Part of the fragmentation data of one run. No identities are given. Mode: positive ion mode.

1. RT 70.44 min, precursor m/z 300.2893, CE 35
# m/z  Int.
282.3278  100.0

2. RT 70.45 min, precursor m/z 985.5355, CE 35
# m/z  Int.
505.6835  16.6
554.4853  35.5
772.4067  49.2
904.1949  44.2
953.7201  100.0

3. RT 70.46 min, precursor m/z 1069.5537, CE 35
# m/z  Int.
331.1803  23.6
624.2098  68.0
667.0048  17.0
996.3049  53.2
1057.1536  100.0

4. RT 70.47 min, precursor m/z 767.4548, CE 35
# m/z  Int.
361.1706  15.4
422.2684  13.4
442.4052  56.6
483.2021  100.0
547.6457  39.4
592.9728  70.3
619.1505  41.6
653.3190  42.2
705.3278  55.5
752.4879  46.2

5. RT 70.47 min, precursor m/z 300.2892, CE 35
# m/z  Int.
282.3476  100.0

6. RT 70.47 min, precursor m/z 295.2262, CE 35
# m/z  Int.
197.0719  6.6
211.1743  11.0
259.1001  4.4
277.1973  100.0

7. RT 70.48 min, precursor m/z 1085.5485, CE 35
# m/z  Int.
458.3677  100.0
1071.3835  71.3

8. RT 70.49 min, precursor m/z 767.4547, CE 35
# m/z  Int.
424.4557  51.3
441.1181  95.0
456.7475  31.1
473.5754  52.9
631.8346  42.7
687.5403  33.5
733.4662  15.2
750.7116  100.0
751.4239  30.8

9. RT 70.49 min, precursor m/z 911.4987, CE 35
# m/z  Int.
401.2254  63.8
765.9677  100.0
798.6174  29.6

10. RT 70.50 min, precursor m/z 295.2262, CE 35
# m/z  Int.
197.0332  7.7
210.9674  6.9
259.1890  4.6
277.2591  100.0

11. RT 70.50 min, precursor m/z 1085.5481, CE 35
# m/z  Int.
410.2147  45.0
667.5110  29.1
675.2816  100.0

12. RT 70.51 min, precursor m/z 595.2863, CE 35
# m/z  Int.
185.8231  13.7
239.1641  11.6
303.2390  23.0
349.1663  12.8
350.3198  17.8
379.2543  8.7
388.1742  21.7
393.3794  22.0
414.8153  43.9
450.1209  9.4
454.1216  14.3
463.4436  13.1
496.5527  7.4
497.2810  12.9
531.6492  10.2
535.4025  13.8
544.2943  33.5
547.5562  9.0
557.3914  21.8
576.3828  100.0
577.4218  79.2
578.2613  16.7

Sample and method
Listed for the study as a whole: food metagenome, blank sample
Instrument: LTQ-FT (Thermo Fisher Scientific)
Sample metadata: organism: food metagenome; food: Pork hum
Study: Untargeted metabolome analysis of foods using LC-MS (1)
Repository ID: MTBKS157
